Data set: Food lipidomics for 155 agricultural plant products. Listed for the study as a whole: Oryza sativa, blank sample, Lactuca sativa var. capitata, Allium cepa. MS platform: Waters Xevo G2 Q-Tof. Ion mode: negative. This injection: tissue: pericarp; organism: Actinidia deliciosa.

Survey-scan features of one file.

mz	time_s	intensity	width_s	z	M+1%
955.702	305	1.5e2	6	-	-
288.751	306	1.2e2	4	-	-
109.038	306	5.5e2	3	-	-
691.423	306	2.8e2	2	-	-
133.008	306	2.4e2	4	-	-
159.975	306	3.0e2	4	-	-
939.701	306	2.8e2	1	-	-
673.485	307	3.5e2	7	-	-
694.461	307	3.2e2	3	-	-
101.935	307	2.8e2	1	-	-
693.441	307	5.7e2	2	-	-
800.529	307	2.2e2	3	-	-
938.694	307	2.0e2	3	-	-
111.008	307	4.7e2	3	-	-
698.485	307	4.5e2	3	-	-
699.495	307	3.5e2	2	-	-
137.010	307	3.6e2	3	-	-
142.883	307	2.9e2	8	-	-
324.712	307	1.8e2	2	-	-
200.862	307	1.7e2	3	-	-
221.846	307	1.2e2	1	-	-
299.203	308	3.8e2	7	-	-
197.806	308	3.0e2	2	-	-
130.037	308	2.1e2	3	-	-
195.813	308	4.5e2	1	-	-
199.804	308	1.6e2	2	-	-
322.713	308	3.5e2	7	-	-
146.881	308	1.2e2	4	-	-
795.414	309	1.4e2	3	-	-
148.051	309	2.2e2	2	-	-
670.461	309	4.0e2	4	-	-
135.050	309	1.2e2	2	-	-
133.014	309	4.7e2	7	-	-
694.433	309	4.4e2	3	-	-
195.808	309	3.3e2	3	-	-
199.808	309	3.1e2	2	-	-
137.010	309	1.9e2	5	-	-
463.406	309	1.6e2	2	-	-
818.560	309	1.2e2	2	-	-
691.434	310	4.9e2	7	-	-
